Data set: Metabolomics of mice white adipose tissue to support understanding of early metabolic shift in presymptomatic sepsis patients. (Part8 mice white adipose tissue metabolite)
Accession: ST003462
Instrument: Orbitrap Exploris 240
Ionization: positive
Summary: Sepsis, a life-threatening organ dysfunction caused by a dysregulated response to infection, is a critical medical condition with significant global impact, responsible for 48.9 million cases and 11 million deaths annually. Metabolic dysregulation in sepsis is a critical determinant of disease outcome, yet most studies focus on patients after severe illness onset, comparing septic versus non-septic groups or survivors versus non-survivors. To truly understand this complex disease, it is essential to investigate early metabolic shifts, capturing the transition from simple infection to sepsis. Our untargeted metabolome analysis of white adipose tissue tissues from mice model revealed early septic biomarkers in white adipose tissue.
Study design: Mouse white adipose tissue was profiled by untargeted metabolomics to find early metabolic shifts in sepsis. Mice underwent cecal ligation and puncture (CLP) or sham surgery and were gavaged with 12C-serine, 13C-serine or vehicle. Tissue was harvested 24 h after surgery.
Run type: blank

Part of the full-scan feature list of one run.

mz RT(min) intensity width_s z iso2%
952.578 11.06 2.6e5 6 1 -
716.516 11.06 1.3e5 18 - -
461.363 11.06 1.1e5 18 - -
197.117 11.06 9.2e4 61 - -
199.126 11.06 7.5e4 6 - -
70.065 11.06 7.0e4 13 - -
143.070 11.06 6.6e4 20 - -
496.385 11.07 1.7e5 6 - -
193.143 11.07 9.0e4 139 - -
154.123 11.07 6.6e4 8 - -
282.204 11.07 6.1e4 10 - -
470.350 11.08 9.0e4 9 - -
286.274 11.08 9.0e4 7 - -
215.126 11.08 7.5e4 13 - -
414.270 11.09 2.6e5 12 - -
679.341 11.09 9.3e4 89 - -
628.499 11.09 9.0e4 5 - -
532.710 11.09 8.1e4 5 - -
291.195 11.09 7.7e4 35 - -
313.178 11.09 7.6e4 7 - -
496.340 11.09 7.0e4 3 - -
361.222 11.09 6.6e4 9 - -
522.753 11.09 6.3e4 10 - -
617.384 11.09 6.0e4 5 - -
439.381 11.09 5.8e4 4 - -
908.551 11.10 3.2e5 6 1 21
463.293 11.10 1.5e5 6 2 -
472.780 11.10 9.3e4 178 - -
619.528 11.10 8.4e4 34 - -
377.326 11.10 7.0e4 5 - -
422.311 11.10 6.9e4 12 - -
653.406 11.10 6.6e4 16 - -
312.362 11.11 1.9e5 11 - -
708.457 11.11 1.5e5 5 - -
672.489 11.11 1.5e5 5 - -
452.358 11.11 1.1e5 11 - -
426.324 11.11 8.2e4 6 - -
113.132 11.11 8.1e4 13 - -
385.136 11.11 7.5e4 16 - -
285.298 11.11 7.5e4 14 - -
564.359 11.11 6.7e4 7 - -
129.048 11.11 5.9e4 9 - -
241.142 11.11 5.6e4 6 - -
864.526 11.13 4.1e5 6 1 17
358.368 11.13 2.1e5 5 - -
429.240 11.13 1.7e5 11 - -
167.034 11.13 9.3e4 7 - -
297.279 11.13 8.4e4 103 - -
352.321 11.13 7.9e4 5 - -
230.890 11.13 7.3e4 7 - -
71.086 11.15 2.6e5 19 - -
495.224 11.15 8.6e4 165 - -
249.206 11.15 8.4e4 22 - -
213.185 11.15 8.1e4 21 - -
287.269 11.15 7.0e4 11 - -
225.185 11.15 6.6e4 28 - -
477.301 11.16 9.4e4 48 - -
281.912 11.16 8.7e4 68 - -
631.392 11.16 8.4e4 16 - -
158.962 11.16 7.2e4 12 - -
207.174 11.16 7.1e4 7 - -
97.101 11.16 6.9e4 12 - -
135.102 11.16 5.9e4 7 - -
684.297 11.17 1.2e5 98 - -
253.143 11.17 8.3e4 36 - -
144.066 11.17 7.6e4 14 - -
469.329 11.17 7.1e4 6 - -
415.211 11.17 6.0e4 6 - -
130.123 11.17 6.0e4 3 - -
257.248 11.18 6.8e4 5 - -
292.285 11.19 3.4e5 5 - -
297.240 11.19 1.9e5 6 - -
115.038 11.19 1.2e5 7 - -
675.261 11.19 1.2e5 5 - -
89.071 11.19 8.7e4 62 - -
243.195 11.19 7.7e4 21 - -
306.300 11.19 7.5e4 3 - -
300.290 11.19 6.7e4 3 - -
653.406 11.19 5.6e4 4 - -
670.232 11.19 5.4e4 4 - -
632.277 11.19 5.2e4 3 - -
659.287 11.20 3.5e5 5 - -
637.305 11.20 3.1e5 6 1 -
584.437 11.20 2.1e5 5 - -
543.842 11.20 9.1e4 41 - -
446.802 11.20 8.9e4 56 - -
244.191 11.20 8.8e4 22 - -
331.889 11.20 7.6e4 64 - -
119.085 11.20 7.3e4 5 - -
700.427 11.20 6.5e4 5 - -
255.158 11.20 6.4e4 9 - -
72.704 11.20 6.3e4 3 - -
152.969 11.20 5.9e4 7 - -
245.051 11.20 5.5e4 8 - -
512.316 11.21 1.5e5 5 - -
407.337 11.21 1.3e5 4 - -
668.348 11.21 9.4e4 3 - -
184.133 11.21 7.7e4 19 - -
127.075 11.21 7.5e4 76 - -
106.086 11.21 6.9e4 7 - -
513.322 11.22 1.5e5 18 - -
183.174 11.22 8.3e4 20 - -
263.237 11.22 7.6e4 3 - -
177.956 11.22 6.3e4 4 - -
434.852 11.22 6.3e4 6 - -
376.819 11.22 6.0e4 12 - -
187.096 11.22 5.9e4 10 - -
700.264 11.23 1.2e5 105 - -
203.081 11.23 1.0e5 4 - -
489.315 11.23 7.1e4 6 - -
168.102 11.23 6.9e4 6 - -
230.183 11.23 6.7e4 16 - -
352.160 11.23 5.2e4 5 - -
624.236 11.24 8.7e4 90 - -
131.070 11.24 8.5e4 44 - -
70.073 11.24 7.6e4 36 - -
103.050 11.24 7.4e4 27 - -
659.514 11.24 7.0e4 4 - -
341.267 11.24 7.0e4 3 - -
123.055 11.24 6.4e4 4 - -
422.311 11.24 6.4e4 11 - -
187.133 11.24 6.4e4 18 - -
181.987 11.24 6.3e4 4 - -
732.448 11.25 4.1e5 7 1 -
454.767 11.25 6.2e4 7 - -
804.489 11.27 1.1e5 8 - -
389.306 11.27 8.6e4 4 - -
411.319 11.27 8.4e4 4 - -
269.248 11.29 3.8e5 7 1 -
556.342 11.29 1.5e5 5 - -
691.350 11.29 1.4e5 94 - -
309.240 11.29 1.2e5 9 - -
470.350 11.29 1.2e5 9 - -
315.253 11.29 1.2e5 7 - -
433.332 11.29 7.5e4 5 - -
521.829 11.29 6.8e4 14 - -
237.185 11.29 6.5e4 13 - -
688.421 11.30 3.2e5 6 1 -
135.117 11.30 8.5e4 23 - -
198.185 11.30 8.4e4 22 - -
287.269 11.30 7.2e4 6 - -
760.463 11.31 7.9e4 40 - -
315.134 11.31 7.8e4 20 - -
103.075 11.31 7.0e4 10 - -
143.107 11.31 6.9e4 16 - -
571.461 11.31 6.7e4 7 - -
280.263 11.32 2.1e5 5 - -
557.348 11.32 1.2e5 14 - -
136.990 11.32 8.1e4 48 - -
189.112 11.32 7.6e4 36 - -
644.395 11.33 2.8e5 6 1 -
263.237 11.33 7.3e4 5 - -
70.065 11.33 7.1e4 3 - -
716.437 11.33 6.8e4 16 - -
142.123 11.33 5.4e4 5 - -
426.324 11.34 1.6e5 6 2 -
600.368 11.34 1.5e5 7 - -
448.336 11.34 1.2e5 7 - -
327.078 11.34 9.2e4 30 - -
527.435 11.34 8.8e4 9 - -
85.101 11.34 7.8e4 27 - -
93.070 11.34 7.5e4 7 - -
152.969 11.34 6.3e4 9 - -
129.048 11.34 5.9e4 5 - -
514.790 11.34 5.6e4 7 - -
311.257 11.34 5.3e4 9 - -
349.237 11.35 1.5e5 6 - -
601.373 11.35 1.2e5 14 - -
452.358 11.35 1.0e5 5 - -
617.385 11.35 8.5e4 26 - -
190.988 11.35 7.5e4 32 - -
282.204 11.35 6.0e4 4 - -
289.274 11.36 2.1e5 16 - -
197.154 11.36 7.6e4 19 - -
326.147 11.36 6.9e4 27 - -
536.390 11.36 6.7e4 8 - -
496.421 11.36 6.0e4 3 - -
503.799 11.36 6.0e4 4 - -
790.588 11.38 1.4e5 11 - -
404.311 11.38 1.2e5 5 - -
587.868 11.38 7.1e4 13 - -
163.075 11.38 6.9e4 22 - -
431.777 11.38 6.7e4 17 - -
84.044 11.38 6.6e4 24 - -
199.126 11.38 6.4e4 5 - -
150.112 11.38 5.6e4 7 - -
237.148 11.38 5.1e4 7 - -
73.969 11.39 7.9e4 10 - -
257.190 11.39 6.7e4 4 - -
529.332 11.39 6.3e4 7 - -
402.358 11.39 6.0e4 3 - -
187.096 11.39 5.9e4 13 - -
439.381 11.40 7.6e4 11 - -
67.054 11.40 6.9e4 7 - -
313.177 11.40 6.7e4 4 - -
700.427 11.40 6.5e4 11 - -
347.125 11.40 6.5e4 18 - -
155.070 11.40 5.7e4 5 - -
328.011 11.40 5.6e4 5 - -
746.562 11.41 2.7e5 8 1 -
